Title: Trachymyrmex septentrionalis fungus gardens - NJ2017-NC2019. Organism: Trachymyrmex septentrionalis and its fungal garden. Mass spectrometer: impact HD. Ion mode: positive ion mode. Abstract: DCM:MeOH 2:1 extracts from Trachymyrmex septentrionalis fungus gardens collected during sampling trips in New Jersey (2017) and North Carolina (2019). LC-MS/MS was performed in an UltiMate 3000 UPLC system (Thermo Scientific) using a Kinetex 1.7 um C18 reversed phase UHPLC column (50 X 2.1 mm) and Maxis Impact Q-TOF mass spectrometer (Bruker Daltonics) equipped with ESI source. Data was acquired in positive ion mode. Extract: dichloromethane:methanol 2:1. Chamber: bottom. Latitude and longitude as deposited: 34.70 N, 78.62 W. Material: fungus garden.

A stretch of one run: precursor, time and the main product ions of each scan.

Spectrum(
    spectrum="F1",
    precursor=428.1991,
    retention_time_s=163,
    MZ=[80.020, 86.067, 105.042, 107.056, 109.037, 124.973, 143.061, 145.041, 147.056, 151.014, 180.051, 184.054, 185.058, 211.094, 215.124, 425.174, 425.209, 426.204],
    height=[0.06, 0.16, 0.07, 0.10, 0.06, 0.18, 0.06, 0.06, 0.08, 0.07, 0.05, 1.00, 0.08, 0.05, 0.06, 0.07, 0.16, 0.11]
)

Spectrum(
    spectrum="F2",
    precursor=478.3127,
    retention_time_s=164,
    MZ=[81.039, 99.052, 107.058, 125.070, 143.084, 145.079, 147.057, 161.076, 173.077, 189.072, 190.078, 211.094, 213.111, 225.112, 227.128, 239.126, 263.126, 265.147, 280.158, 281.141, 283.155, 298.167, 300.184, 311.190, 326.198, 333.179, 351.218, 368.212, 389.234, 406.267, 407.256, 424.277, 425.275, 442.288, 460.303, 478.313],
    height=[0.22, 0.13, 0.19, 0.76, 0.16, 0.11, 0.12, 0.12, 0.12, 0.33, 0.10, 0.15, 0.19, 0.18, 0.24, 0.12, 0.12, 0.16, 0.12, 0.23, 0.26, 0.12, 0.33, 0.10, 0.10, 0.12, 0.14, 0.17, 0.13, 0.24, 0.16, 0.42, 0.19, 0.17, 0.10, 1.00]
)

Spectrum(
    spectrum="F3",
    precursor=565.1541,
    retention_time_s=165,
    MZ=[281.122, 295.048, 307.049, 325.061, 326.065, 337.062, 349.065, 350.066, 355.071, 367.070, 379.073, 380.077, 391.075, 397.085, 398.091, 403.075, 404.077, 405.094, 409.088, 415.093, 421.085, 427.094, 433.090, 439.098, 445.092, 451.097, 452.099, 457.107, 469.108, 470.109, 475.098, 481.108, 493.107, 499.120, 511.120, 529.133],
    height=[0.20, 0.37, 0.26, 0.47, 0.16, 0.36, 0.43, 0.12, 0.16, 0.11, 1.00, 0.26, 0.23, 0.49, 0.14, 0.28, 0.15, 0.10, 0.38, 0.16, 0.21, 0.31, 0.34, 0.18, 0.21, 0.31, 0.14, 0.23, 0.36, 0.12, 0.15, 0.13, 0.20, 0.10, 0.20, 0.15]
)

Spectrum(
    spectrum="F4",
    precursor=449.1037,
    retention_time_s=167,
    MZ=[107.056, 109.038, 164.998, 283.047, 287.042, 297.064, 299.043, 300.047, 301.051, 311.045, 313.059, 323.048, 324.056, 325.029, 325.060, 326.064, 329.056, 330.059, 331.059, 337.064, 339.077, 340.079, 349.062, 353.057, 354.063, 365.057, 366.061, 367.073, 377.058, 383.072, 384.069, 395.068, 396.073, 397.079, 413.081, 431.093],
    height=[0.02, 0.02, 0.03, 0.06, 0.07, 0.04, 0.86, 0.19, 0.03, 0.12, 0.05, 0.05, 0.02, 0.04, 0.20, 0.03, 1.00, 0.24, 0.03, 0.03, 0.25, 0.05, 0.05, 0.36, 0.12, 0.21, 0.07, 0.08, 0.14, 0.05, 0.03, 0.20, 0.04, 0.03, 0.09, 0.04]
)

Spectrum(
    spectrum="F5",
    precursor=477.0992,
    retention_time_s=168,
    MZ=[95.020, 107.058, 125.035, 125.069, 135.093, 145.080, 151.050, 183.082, 189.074, 211.094, 237.095, 249.133, 281.141, 299.152, 301.172, 305.129, 309.029, 310.032, 327.038, 335.046, 336.051, 339.041, 340.045, 349.061, 357.056, 363.044, 364.041, 375.042, 376.046, 377.059, 387.049, 393.061, 394.057, 405.054, 406.057, 423.067],
    height=[0.05, 0.05, 0.05, 0.06, 0.05, 0.04, 0.04, 0.05, 0.06, 0.06, 0.04, 0.07, 0.08, 0.04, 0.05, 0.04, 1.00, 0.21, 0.12, 0.24, 0.04, 0.88, 0.17, 0.27, 0.06, 0.57, 0.09, 0.17, 0.05, 0.11, 0.09, 0.05, 0.06, 0.32, 0.10, 0.08]
)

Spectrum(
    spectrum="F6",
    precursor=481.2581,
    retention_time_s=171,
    MZ=[107.058, 109.037, 125.070, 131.060, 159.055, 163.090, 171.058, 173.077, 174.080, 178.066, 184.055, 189.070, 209.117, 211.092, 213.109, 225.111, 239.121, 263.131, 265.146, 273.067, 280.130, 281.140, 283.152, 298.185, 300.187, 301.174, 309.175, 311.194, 389.239, 406.267, 407.259, 424.277, 425.272, 443.271, 479.194, 481.259],
    height=[0.04, 0.03, 0.03, 0.03, 0.03, 0.03, 0.04, 0.05, 0.03, 0.03, 0.12, 0.03, 0.03, 0.02, 0.03, 0.03, 0.04, 0.03, 0.03, 0.03, 0.03, 0.07, 0.06, 0.03, 0.04, 0.05, 0.04, 0.03, 0.03, 0.05, 0.03, 0.10, 0.06, 0.03, 0.04, 1.00]
)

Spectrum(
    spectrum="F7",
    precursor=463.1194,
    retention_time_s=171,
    MZ=[81.037, 97.037, 99.016, 111.052, 120.055, 125.070, 147.060, 157.077, 171.094, 189.066, 195.080, 205.098, 221.100, 239.132, 246.119, 247.121, 259.073, 267.124, 283.049, 297.060, 313.062, 314.065, 327.080, 338.066, 339.076, 340.080, 343.071, 344.075, 350.177, 351.077, 353.095, 367.070, 391.075, 409.081, 427.094, 461.167],
    height=[0.06, 0.07, 0.06, 0.07, 0.07, 0.08, 0.06, 0.08, 0.08, 0.06, 0.07, 0.07, 0.07, 0.07, 0.45, 0.09, 0.06, 0.06, 0.07, 0.12, 1.00, 0.23, 0.07, 0.07, 0.14, 0.07, 0.51, 0.11, 0.06, 0.07, 0.15, 0.32, 0.08, 0.13, 0.09, 0.07]
)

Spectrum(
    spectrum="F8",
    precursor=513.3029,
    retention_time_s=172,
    MZ=[69.036, 97.036, 147.057, 147.096, 171.060, 173.075, 177.108, 189.072, 207.086, 227.092, 227.128, 251.124, 279.124, 281.139, 291.163, 297.137, 299.153, 309.173, 310.180, 325.167, 327.184, 345.197, 346.200, 405.235, 423.245, 424.250, 441.259, 442.261, 458.283, 459.272, 460.275, 476.296, 477.282, 478.282, 511.201, 511.270],
    height=[0.11, 0.11, 0.12, 0.16, 0.15, 0.10, 0.13, 0.54, 0.21, 0.11, 0.16, 0.10, 0.14, 0.10, 0.15, 0.11, 0.10, 0.63, 0.21, 0.10, 0.43, 0.49, 0.22, 0.23, 0.54, 0.23, 1.00, 0.32, 0.23, 0.55, 0.21, 0.12, 0.53, 0.15, 0.11, 0.10]
)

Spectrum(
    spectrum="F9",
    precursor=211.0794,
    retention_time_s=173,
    MZ=[79.023, 91.025, 93.039, 103.029, 105.042, 107.057, 109.037, 117.042, 119.059, 121.001, 121.038, 122.012, 123.056, 124.026, 134.045, 135.090, 137.035, 155.050, 165.033, 166.035, 167.039],
    height=[0.04, 0.04, 0.04, 0.04, 0.07, 0.07, 0.11, 0.04, 0.05, 0.04, 0.04, 0.10, 0.04, 0.12, 0.06, 0.04, 0.04, 0.04, 1.00, 0.06, 0.09]
)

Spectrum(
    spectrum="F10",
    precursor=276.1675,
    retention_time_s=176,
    MZ=[79.023, 81.039, 88.009, 91.025, 93.040, 95.056, 97.034, 98.946, 107.058, 109.039, 119.059, 121.076, 123.054, 135.091, 138.104, 144.021, 145.024, 145.079, 147.060, 148.090, 149.074, 163.089, 166.102, 167.104, 173.074, 180.116, 182.134, 184.114, 185.118, 188.003, 194.003, 198.130, 208.118, 216.142, 240.144, 274.167],
    height=[0.09, 0.07, 0.06, 0.08, 0.08, 0.07, 0.05, 0.10, 0.09, 0.06, 0.07, 0.17, 0.09, 0.07, 0.29, 0.48, 0.07, 0.14, 0.06, 0.12, 0.11, 0.12, 0.41, 0.08, 0.06, 0.06, 0.30, 1.00, 0.08, 0.06, 0.06, 0.13, 0.23, 0.15, 0.30, 0.09]
)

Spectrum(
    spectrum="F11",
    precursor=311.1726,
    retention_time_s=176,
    MZ=[93.040, 96.058, 107.059, 109.041, 111.017, 117.043, 119.058, 120.054, 123.018, 129.036, 131.057, 133.074, 135.021, 135.055, 136.050, 137.035, 145.078, 147.022, 147.056, 147.096, 157.077, 175.091, 176.999, 179.084, 185.076, 187.091, 193.102, 201.102, 253.117, 267.052, 267.152, 283.049, 284.053, 309.124, 309.157, 311.172],
    height=[0.09, 0.04, 0.06, 0.05, 0.07, 0.08, 0.06, 0.12, 0.06, 0.04, 0.04, 0.05, 0.06, 0.13, 0.05, 0.10, 0.05, 0.06, 0.07, 0.04, 0.13, 0.04, 0.06, 0.05, 0.04, 0.05, 0.06, 0.06, 0.04, 0.05, 0.05, 0.09, 0.17, 0.10, 0.20, 1.00]
)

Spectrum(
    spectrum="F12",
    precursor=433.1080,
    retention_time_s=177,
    MZ=[164.996, 267.051, 271.046, 281.069, 283.048, 284.053, 285.058, 295.048, 297.064, 305.070, 307.052, 308.055, 309.030, 309.065, 310.068, 313.060, 314.063, 315.064, 321.067, 323.081, 324.086, 325.062, 333.066, 337.061, 338.066, 349.062, 350.065, 351.076, 361.063, 362.066, 367.072, 379.074, 380.079, 397.085, 398.089, 415.095],
    height=[0.03, 0.06, 0.06, 0.04, 1.00, 0.23, 0.04, 0.11, 0.03, 0.02, 0.03, 0.02, 0.03, 0.22, 0.04, 0.95, 0.18, 0.03, 0.03, 0.24, 0.05, 0.02, 0.05, 0.32, 0.09, 0.18, 0.04, 0.06, 0.10, 0.03, 0.05, 0.15, 0.03, 0.09, 0.02, 0.02]
)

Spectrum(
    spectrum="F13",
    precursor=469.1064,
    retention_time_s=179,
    MZ=[95.020, 95.057, 97.035, 107.059, 109.074, 124.974, 151.053, 159.055, 184.055, 186.080, 226.095, 239.106, 245.103, 265.098, 305.046, 309.102, 311.115, 319.048, 320.053, 327.076, 327.117, 349.059, 379.069, 380.075, 419.058, 423.229, 433.084, 434.079, 449.207, 451.096, 452.099, 453.203, 466.238, 467.223, 467.260, 469.107],
    height=[0.08, 0.05, 0.05, 0.08, 0.05, 0.05, 0.07, 0.07, 0.43, 0.06, 0.07, 0.06, 0.06, 0.08, 0.06, 0.08, 0.06, 0.26, 0.08, 0.11, 0.09, 0.08, 0.34, 0.14, 0.06, 0.06, 0.20, 0.07, 0.07, 0.63, 0.15, 0.05, 0.14, 0.73, 0.33, 1.00]
)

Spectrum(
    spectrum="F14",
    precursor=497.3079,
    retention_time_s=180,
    MZ=[81.038, 107.058, 125.071, 143.083, 165.106, 171.060, 173.076, 189.072, 199.093, 201.110, 207.085, 231.122, 239.128, 253.144, 263.130, 269.140, 281.141, 283.157, 299.152, 301.169, 309.174, 311.190, 325.207, 327.185, 343.218, 351.187, 352.190, 369.198, 383.251, 407.252, 408.255, 425.263, 426.266, 443.274, 444.277, 497.308],
    height=[0.18, 0.29, 0.69, 0.35, 0.33, 0.21, 0.18, 0.52, 0.23, 0.18, 0.21, 0.20, 0.21, 0.18, 0.18, 0.41, 0.52, 0.31, 0.27, 0.17, 0.27, 0.49, 0.24, 0.18, 0.29, 0.85, 0.22, 0.48, 0.24, 0.56, 0.19, 1.00, 0.31, 0.56, 0.19, 0.57]
)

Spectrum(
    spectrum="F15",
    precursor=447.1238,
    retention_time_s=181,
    MZ=[97.035, 107.058, 123.055, 173.076, 191.088, 213.108, 225.111, 229.106, 255.159, 265.145, 283.155, 284.161, 295.190, 297.065, 298.067, 301.168, 302.174, 311.189, 313.205, 323.082, 327.077, 328.079, 329.203, 331.218, 335.192, 337.097, 351.077, 353.203, 371.214, 372.219, 375.078, 391.257, 409.267, 427.279, 428.285, 445.291],
    height=[0.10, 0.09, 0.09, 0.17, 0.12, 0.10, 0.15, 0.10, 0.20, 0.16, 0.35, 0.08, 0.10, 1.00, 0.24, 0.47, 0.11, 0.12, 0.26, 0.21, 0.52, 0.10, 0.14, 0.16, 0.10, 0.18, 0.26, 0.18, 0.52, 0.18, 0.10, 0.11, 0.29, 0.41, 0.08, 0.23]
)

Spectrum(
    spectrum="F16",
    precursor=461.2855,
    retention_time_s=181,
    MZ=[81.039, 99.053, 107.058, 125.071, 145.078, 171.059, 173.075, 189.072, 191.087, 195.096, 209.116, 213.112, 225.112, 227.126, 231.122, 255.159, 263.131, 265.146, 267.162, 281.140, 283.157, 285.172, 299.154, 301.169, 302.174, 303.184, 311.192, 313.204, 325.204, 329.202, 353.203, 391.256, 409.268, 427.280, 443.277, 461.285],
    height=[0.13, 0.13, 0.08, 0.17, 0.08, 0.12, 0.20, 0.16, 0.10, 0.10, 0.10, 0.11, 0.20, 0.09, 0.09, 0.12, 0.09, 0.17, 0.12, 0.09, 0.33, 0.19, 0.16, 1.00, 0.19, 0.16, 0.14, 0.09, 0.08, 0.14, 0.17, 0.09, 0.22, 0.18, 0.09, 0.19]
)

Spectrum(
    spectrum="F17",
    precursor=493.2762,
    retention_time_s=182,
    MZ=[81.039, 99.053, 125.071, 161.037, 189.072, 201.073, 211.094, 213.111, 223.096, 225.111, 249.110, 251.093, 253.109, 253.141, 254.113, 271.120, 277.145, 281.141, 283.157, 293.138, 299.152, 305.141, 311.118, 313.133, 314.137, 315.147, 323.153, 329.128, 331.144, 332.149, 341.168, 343.183, 361.209, 387.175, 421.233, 439.240],
    height=[0.28, 0.25, 0.18, 0.14, 0.11, 0.09, 0.11, 0.11, 0.11, 0.48, 0.10, 0.21, 0.77, 0.11, 0.20, 0.20, 0.10, 0.25, 0.18, 0.12, 0.12, 0.17, 0.22, 1.00, 0.18, 0.11, 0.11, 0.22, 0.50, 0.12, 0.10, 0.14, 0.12, 0.10, 0.12, 0.16]
)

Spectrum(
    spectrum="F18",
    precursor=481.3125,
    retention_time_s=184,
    MZ=[81.038, 93.041, 97.036, 107.058, 125.071, 143.083, 145.077, 161.074, 165.106, 173.076, 187.093, 191.087, 197.114, 225.112, 227.127, 231.122, 239.165, 247.130, 265.144, 267.161, 281.143, 283.159, 285.173, 295.192, 299.154, 301.169, 303.183, 313.204, 353.202, 371.213, 391.258, 409.266, 427.278, 428.281, 445.292, 479.224],
    height=[0.30, 0.21, 0.21, 0.31, 1.00, 0.41, 0.32, 0.20, 0.34, 0.52, 0.22, 0.52, 0.20, 0.23, 0.47, 0.21, 0.24, 0.22, 0.24, 0.31, 0.19, 0.63, 0.50, 0.24, 0.28, 0.56, 0.25, 0.22, 0.20, 0.35, 0.28, 0.47, 0.50, 0.22, 0.21, 0.33]
)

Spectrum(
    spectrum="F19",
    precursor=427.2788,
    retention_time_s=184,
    MZ=[81.038, 84.050, 95.020, 99.015, 102.063, 109.037, 115.012, 123.055, 123.092, 133.076, 137.071, 145.079, 147.056, 147.092, 149.074, 155.050, 159.044, 171.061, 173.076, 175.092, 176.076, 189.072, 205.068, 216.106, 217.111, 233.137, 242.123, 251.113, 265.145, 283.159, 365.220, 407.194, 424.197, 425.176, 425.211, 425.243],
    height=[0.03, 0.02, 0.02, 0.07, 0.06, 0.03, 0.14, 0.02, 0.13, 0.03, 0.02, 0.02, 0.03, 0.02, 0.02, 0.02, 0.33, 0.02, 0.02, 0.02, 0.02, 0.02, 0.02, 1.00, 0.05, 0.02, 0.07, 0.02, 0.03, 0.03, 0.02, 0.02, 0.02, 0.02, 0.13, 0.06]
)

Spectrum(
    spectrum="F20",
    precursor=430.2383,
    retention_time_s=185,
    MZ=[79.024, 81.038, 84.051, 95.055, 99.016, 102.064, 107.055, 115.012, 119.058, 121.074, 123.055, 123.091, 124.095, 125.069, 137.037, 143.061, 159.043, 160.046, 163.090, 181.067, 189.074, 213.109, 216.106, 217.108, 223.114, 225.112, 239.127, 242.122, 245.101, 283.046, 313.059, 323.108, 427.229, 427.269, 428.228, 430.237],
    height=[0.03, 0.03, 0.02, 0.03, 0.07, 0.05, 0.02, 0.12, 0.02, 0.02, 0.03, 0.16, 0.03, 0.04, 0.02, 0.03, 0.35, 0.03, 0.03, 0.04, 0.03, 0.03, 1.00, 0.13, 0.03, 0.03, 0.03, 0.03, 0.02, 0.03, 0.04, 0.02, 0.04, 0.03, 0.03, 0.08]
)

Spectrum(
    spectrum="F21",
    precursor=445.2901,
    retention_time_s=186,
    MZ=[105.043, 107.058, 109.037, 109.073, 121.040, 123.056, 125.037, 125.070, 135.058, 137.071, 141.030, 145.077, 157.081, 159.061, 173.078, 185.076, 209.113, 225.112, 227.128, 239.131, 241.109, 283.154, 287.043, 288.047, 297.065, 301.172, 303.038, 313.204, 329.197, 369.196, 401.186, 402.187, 409.267, 427.207, 443.227, 445.289],
    height=[0.07, 0.06, 0.08, 0.08, 0.06, 0.12, 0.05, 0.05, 0.05, 0.06, 0.05, 0.10, 0.05, 0.05, 0.07, 0.05, 0.05, 0.12, 0.06, 0.05, 0.06, 0.07, 1.00, 0.08, 0.12, 0.05, 0.25, 0.07, 0.05, 0.08, 0.08, 0.07, 0.08, 0.05, 0.06, 0.08]
)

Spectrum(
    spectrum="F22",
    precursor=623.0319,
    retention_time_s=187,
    MZ=[207.082, 269.925, 289.932, 329.949, 331.944, 333.122, 351.952, 353.947, 393.964, 395.959, 413.970, 415.966, 455.982, 457.977, 475.990, 477.985, 540.004, 541.007, 558.016, 623.031],
    height=[0.04, 0.04, 0.05, 0.04, 0.11, 0.05, 0.06, 0.04, 0.18, 0.04, 0.12, 0.13, 0.17, 0.06, 0.21, 0.32, 0.84, 0.09, 0.27, 1.00]
)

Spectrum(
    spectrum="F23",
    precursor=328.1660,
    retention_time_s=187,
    MZ=[81.039, 91.025, 93.041, 95.056, 97.037, 99.015, 107.058, 109.038, 113.032, 121.075, 125.034, 125.070, 127.013, 137.036, 138.040, 145.079, 147.094, 149.037, 149.073, 159.055, 167.047, 167.085, 173.077, 187.094, 188.094, 189.106, 205.104, 215.088, 233.102, 234.105, 251.113, 252.182, 268.216, 270.195, 292.215, 310.228],
    height=[0.04, 0.05, 0.04, 0.06, 0.04, 0.05, 0.09, 0.18, 0.06, 0.06, 0.12, 0.03, 0.07, 1.00, 0.07, 0.07, 0.04, 0.03, 0.13, 0.04, 0.03, 0.20, 0.05, 0.09, 0.04, 0.05, 0.08, 0.10, 0.62, 0.05, 0.13, 0.12, 0.05, 0.13, 0.04, 0.04]
)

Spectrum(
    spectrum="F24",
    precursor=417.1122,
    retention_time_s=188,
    MZ=[135.057, 144.079, 161.074, 163.055, 169.076, 171.061, 191.086, 197.112, 231.083, 245.055, 263.065, 267.051, 285.061, 297.065, 298.068, 304.066, 308.060, 311.081, 319.087, 323.080, 327.075, 328.081, 335.083, 336.089, 351.077, 352.084, 353.093, 353.258, 363.078, 364.084, 381.087, 382.084, 397.152, 414.241, 415.172, 415.257],
    height=[0.10, 0.14, 0.15, 0.08, 0.08, 0.11, 0.13, 0.10, 0.10, 0.15, 0.16, 0.14, 0.15, 1.00, 0.22, 0.09, 0.10, 0.16, 0.11, 0.27, 0.66, 0.15, 0.28, 0.13, 0.23, 0.10, 0.11, 0.09, 0.44, 0.13, 0.35, 0.08, 0.21, 0.09, 0.14, 0.14]
)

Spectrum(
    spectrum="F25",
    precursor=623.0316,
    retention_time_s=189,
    MZ=[269.924, 289.932, 290.914, 331.945, 351.951, 373.956, 393.964, 413.972, 415.967, 455.983, 457.979, 475.990, 477.985, 478.979, 540.004, 541.007, 558.014, 623.031],
    height=[0.04, 0.05, 0.04, 0.10, 0.07, 0.05, 0.22, 0.11, 0.12, 0.18, 0.05, 0.20, 0.35, 0.04, 0.89, 0.11, 0.30, 1.00]
)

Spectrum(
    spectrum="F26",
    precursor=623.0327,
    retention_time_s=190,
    MZ=[287.935, 289.931, 331.946, 351.952, 353.948, 393.963, 413.971, 415.967, 455.984, 457.979, 475.990, 477.985, 540.004, 541.007, 558.015, 623.032],
    height=[0.04, 0.05, 0.11, 0.07, 0.04, 0.20, 0.12, 0.11, 0.15, 0.05, 0.17, 0.30, 0.90, 0.09, 0.27, 1.00]
)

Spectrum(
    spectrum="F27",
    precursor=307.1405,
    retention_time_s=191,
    MZ=[69.038, 117.042, 119.058, 121.039, 121.075, 129.046, 130.977, 133.074, 135.054, 141.047, 143.062, 145.083, 147.060, 147.094, 149.074, 157.080, 159.055, 159.095, 161.075, 162.057, 165.067, 177.071, 180.070, 183.044, 189.107, 195.101, 197.082, 200.129, 202.088, 231.074, 288.180, 289.128, 290.201, 291.154, 305.125, 307.140],
    height=[0.06, 0.07, 0.06, 0.05, 0.09, 0.07, 0.05, 0.05, 0.05, 0.05, 0.09, 0.07, 0.05, 0.13, 0.08, 0.08, 0.07, 0.08, 0.11, 0.14, 0.10, 0.05, 0.05, 0.06, 0.06, 0.06, 0.06, 0.05, 0.06, 0.05, 0.09, 0.11, 0.06, 0.06, 0.12, 1.00]
)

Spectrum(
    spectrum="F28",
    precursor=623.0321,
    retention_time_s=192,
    MZ=[269.925, 289.932, 290.916, 291.927, 329.949, 331.944, 333.941, 351.953, 353.947, 373.956, 393.963, 395.961, 413.971, 415.967, 455.983, 457.979, 475.989, 477.985, 540.004, 541.005, 558.015, 623.031],
    height=[0.04, 0.08, 0.04, 0.05, 0.04, 0.12, 0.05, 0.09, 0.05, 0.04, 0.22, 0.04, 0.13, 0.13, 0.18, 0.07, 0.18, 0.37, 0.90, 0.11, 0.30, 1.00]
)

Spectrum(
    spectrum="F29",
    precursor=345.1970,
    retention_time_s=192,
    MZ=[93.041, 95.057, 105.042, 107.056, 121.038, 131.061, 135.056, 143.062, 145.078, 155.063, 157.079, 159.058, 159.095, 167.084, 169.080, 171.058, 173.077, 183.061, 185.075, 187.094, 189.073, 197.077, 197.114, 203.089, 207.097, 211.097, 225.111, 226.112, 227.128, 265.144, 270.194, 283.156, 284.163, 285.175, 309.173, 329.162],
    height=[0.11, 0.12, 0.10, 0.09, 0.09, 0.16, 0.09, 0.15, 0.09, 0.11, 0.14, 0.12, 0.20, 0.08, 0.11, 0.10, 0.22, 0.23, 0.09, 0.09, 0.17, 0.15, 0.17, 0.49, 0.12, 0.14, 0.50, 0.10, 0.20, 0.22, 0.13, 1.00, 0.12, 0.09, 0.10, 0.18]
)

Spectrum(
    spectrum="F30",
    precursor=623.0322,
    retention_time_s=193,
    MZ=[289.932, 331.944, 351.952, 353.946, 373.954, 393.964, 413.971, 415.967, 455.983, 457.979, 475.990, 477.985, 478.984, 540.004, 541.007, 558.015, 623.032],
    height=[0.05, 0.09, 0.08, 0.04, 0.04, 0.19, 0.11, 0.10, 0.15, 0.05, 0.18, 0.29, 0.03, 0.83, 0.10, 0.28, 1.00]
)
